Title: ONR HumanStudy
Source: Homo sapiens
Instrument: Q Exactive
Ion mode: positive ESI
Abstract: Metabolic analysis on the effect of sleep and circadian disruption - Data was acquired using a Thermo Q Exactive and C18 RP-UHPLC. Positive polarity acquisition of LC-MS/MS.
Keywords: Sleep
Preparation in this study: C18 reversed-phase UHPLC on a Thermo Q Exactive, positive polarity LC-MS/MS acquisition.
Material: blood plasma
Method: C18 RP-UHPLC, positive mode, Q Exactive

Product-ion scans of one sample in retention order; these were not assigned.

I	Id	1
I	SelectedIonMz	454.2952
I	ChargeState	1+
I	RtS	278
MZ | height %
57.0707 | 4
70.0659 | 3
104.1079 | 1
116.0706 | 20
121.1026 | 4
133.1023 | 1
147.1186 | 5
175.1122 | 6
184.0753 | 1
283.1683 | 100
284.1718 | 23
339.2314 | 62
340.2348 | 18
413.2704 | 2

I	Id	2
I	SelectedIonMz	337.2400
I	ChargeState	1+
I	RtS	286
MZ | height %
57.0704 | 7
81.0706 | 4
95.0860 | 4
119.0867 | 2
121.1026 | 10
133.1024 | 4
147.1186 | 9
167.1095 | 3
167.9947 | 2
175.1142 | 11
184.0755 | 4
283.1685 | 100
314.7714 | 2
315.8879 | 4

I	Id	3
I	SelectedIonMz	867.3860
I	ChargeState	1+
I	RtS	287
MZ | height %
70.0658 | 5
84.0446 | 1
84.0814 | 5
86.0971 | 6
120.0813 | 2
129.1034 | 2
184.0756 | 5
437.1379 | 5
437.1931 | 100
438.1965 | 22
453.1833 | 47
454.1872 | 13
529.4241 | 1
615.1072 | 1

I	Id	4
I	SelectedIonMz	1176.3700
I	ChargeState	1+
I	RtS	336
MZ | height %
60.0815 | 2
81.0708 | 2
86.0964 | 16
95.0864 | 2
124.9998 | 4
146.9818 | 21
184.0733 | 100
185.0769 | 6

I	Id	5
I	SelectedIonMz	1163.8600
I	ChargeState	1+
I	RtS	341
MZ | height %
57.0706 | 1
60.0815 | 1
71.0863 | 1
81.0707 | 4
83.0861 | 1
86.0964 | 28
95.0861 | 2
125.0012 | 5
146.9818 | 43
184.0733 | 100
185.0769 | 8
597.4907 | 1
599.5009 | 2

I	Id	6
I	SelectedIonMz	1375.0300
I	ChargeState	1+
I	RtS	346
MZ | height %
57.0706 | 3
71.0863 | 2
81.0703 | 3
83.0862 | 2
86.0964 | 36
95.0863 | 3
109.1019 | 3
125.0012 | 2
146.9818 | 100
184.0733 | 41
597.4955 | 8
599.5098 | 7
782.5805 | 7
783.5893 | 3

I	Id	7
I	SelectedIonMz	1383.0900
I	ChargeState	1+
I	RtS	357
MZ | height %
60.0814 | 1
86.0964 | 15
95.0861 | 1
125.0009 | 3
146.9818 | 21
184.0734 | 100
185.0768 | 6
784.5938 | 1
786.6109 | 3

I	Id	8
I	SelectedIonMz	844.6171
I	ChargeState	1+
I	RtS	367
MZ | height %
57.0707 | 4
69.0706 | 4
71.0863 | 2
83.0861 | 3
86.0963 | 24
95.0861 | 2
97.1018 | 2
125.0008 | 3
146.9818 | 23
184.0733 | 100
185.0796 | 2
264.2718 | 4
337.8669 | 2
408.9529 | 2

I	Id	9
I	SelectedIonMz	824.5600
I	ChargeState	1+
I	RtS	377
MZ | height %
60.0814 | 2
86.0964 | 21
91.9291 | 1
125.0012 | 5
146.9818 | 14
160.8208 | 1
162.9557 | 8
165.9741 | 1
184.0734 | 100
185.0766 | 8
241.8434 | 1
308.1538 | 1
433.3168 | 1
528.4344 | 1

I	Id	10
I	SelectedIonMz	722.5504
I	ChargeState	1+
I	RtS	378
MZ | height %
50.0279 | 3
74.0621 | 3
133.9962 | 4
146.9825 | 4
184.0737 | 31
246.2918 | 3
668.1221 | 4
722.5529 | 100

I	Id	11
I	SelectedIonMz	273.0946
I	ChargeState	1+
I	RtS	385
MZ | height %
273.0667 | 5
273.0937 | 100
273.1708 | 9
273.2198 | 20

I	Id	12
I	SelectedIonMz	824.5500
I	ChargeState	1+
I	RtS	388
MZ | height %
69.0707 | 2
80.9321 | 1
81.0705 | 2
83.0859 | 2
86.0964 | 27
125.0009 | 2
146.9818 | 15
162.9556 | 10
184.0733 | 100
185.0644 | 1
185.0795 | 9
265.2837 | 1
636.1891 | 2
806.7367 | 2

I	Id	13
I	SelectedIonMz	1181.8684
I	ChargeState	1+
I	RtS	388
MZ | height %
56.0805 | 3
69.0706 | 4
86.0964 | 47
112.9512 | 4
125.0004 | 4
146.9819 | 52
170.8315 | 4
172.9417 | 4
184.0734 | 100
185.0802 | 5
378.7264 | 4

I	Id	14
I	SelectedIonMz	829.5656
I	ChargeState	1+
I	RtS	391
MZ | height %
67.0551 | 2
71.0862 | 2
78.0277 | 1
81.0704 | 3
83.0864 | 2
86.0964 | 34
100.9113 | 1
125.0010 | 2
146.9818 | 40
184.0733 | 100
185.0795 | 2
319.8526 | 1
337.8326 | 1
625.5203 | 2

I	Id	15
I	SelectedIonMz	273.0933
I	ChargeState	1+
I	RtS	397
MZ | height %
91.9235 | 2
150.1046 | 2
224.0931 | 2
273.0938 | 100

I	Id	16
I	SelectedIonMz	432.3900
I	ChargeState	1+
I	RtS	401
MZ | height %
50.9971 | 2
71.0862 | 2
136.0894 | 4
164.0830 | 40
165.0909 | 100
166.0944 | 56
167.0724 | 5
167.0992 | 13
177.0931 | 3
205.1243 | 5
206.1291 | 10
264.7397 | 2
310.7219 | 2
432.3866 | 41

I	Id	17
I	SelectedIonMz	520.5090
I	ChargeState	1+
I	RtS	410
MZ | height %
55.0550 | 16
57.0707 | 26
67.0550 | 27
69.0707 | 31
71.0864 | 29
81.0706 | 29
83.0864 | 35
95.0864 | 29
97.1018 | 22
121.1026 | 31
184.0764 | 43
280.2626 | 81
502.4995 | 100
503.5050 | 54

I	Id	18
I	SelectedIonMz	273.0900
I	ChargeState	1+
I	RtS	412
MZ | height %
64.9947 | 1
75.9994 | 1
83.0604 | 1
141.0120 | 1
237.2923 | 1
273.0938 | 100

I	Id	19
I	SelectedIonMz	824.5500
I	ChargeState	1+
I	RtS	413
MZ | height %
57.0705 | 2
81.0702 | 2
83.0862 | 2
86.0964 | 31
95.0861 | 2
125.0012 | 2
146.9819 | 27
162.9555 | 12
184.0735 | 100
185.0777 | 10
186.0779 | 2
519.0464 | 2
605.5939 | 2
815.2192 | 2

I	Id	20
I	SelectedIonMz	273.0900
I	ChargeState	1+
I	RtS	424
MZ | height %
150.1042 | 2
183.7835 | 1
273.0940 | 100

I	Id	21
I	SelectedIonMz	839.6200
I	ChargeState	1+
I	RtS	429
MZ | height %
60.0814 | 2
83.0862 | 1
86.0965 | 21
95.0864 | 2
124.9999 | 7
129.1216 | 1
146.9817 | 15
184.0735 | 100
185.0770 | 10
186.0793 | 1
447.9578 | 1
473.2162 | 1
503.1848 | 1
775.6526 | 1

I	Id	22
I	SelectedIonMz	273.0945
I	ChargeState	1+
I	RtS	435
MZ | height %
72.0594 | 1
88.8841 | 2
147.8438 | 2
150.1047 | 2
152.1591 | 1
273.0939 | 100

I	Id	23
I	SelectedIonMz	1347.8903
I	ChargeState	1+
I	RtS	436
MZ | height %
86.0925 | 3
86.0972 | 18
95.9871 | 3
146.9817 | 24
451.9225 | 3
685.4351 | 100
686.4362 | 42

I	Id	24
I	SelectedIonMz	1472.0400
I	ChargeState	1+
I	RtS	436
MZ | height %
67.0547 | 4
71.0736 | 2
71.0862 | 3
86.0964 | 43
95.0863 | 3
146.9818 | 100
184.0733 | 33
603.5456 | 3
625.5300 | 10
749.5167 | 6
999.8185 | 3

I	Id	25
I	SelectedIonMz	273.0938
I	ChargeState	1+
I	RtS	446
MZ | height %
80.0477 | 1
110.9772 | 1
115.9619 | 1
230.1447 | 2
273.0939 | 100

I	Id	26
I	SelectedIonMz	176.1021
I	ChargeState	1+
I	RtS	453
MZ | height %
68.0502 | 5
82.0526 | 31
88.0222 | 5
93.0454 | 5
94.0523 | 14
95.0603 | 16
108.0692 | 7
134.0713 | 46
135.0792 | 100
136.0856 | 7
148.0882 | 2
153.0899 | 10
161.0833 | 4
176.1055 | 71

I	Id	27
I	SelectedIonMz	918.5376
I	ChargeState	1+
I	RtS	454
MZ | height %
83.0864 | 4
85.1013 | 3
86.0963 | 44
95.0862 | 4
97.1022 | 4
109.1010 | 3
146.9818 | 100
206.1268 | 3
410.3448 | 3
577.5267 | 3
599.5069 | 5
724.5043 | 4
782.5815 | 11
783.5827 | 4

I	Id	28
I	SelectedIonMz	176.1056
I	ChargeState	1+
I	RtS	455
MZ | height %
68.0501 | 3
82.0526 | 29
88.0223 | 6
93.0455 | 7
94.0525 | 14
95.0604 | 18
108.0693 | 7
109.0405 | 2
134.0714 | 45
135.0792 | 100
136.0844 | 6
153.0915 | 3
161.0837 | 3
176.1058 | 51
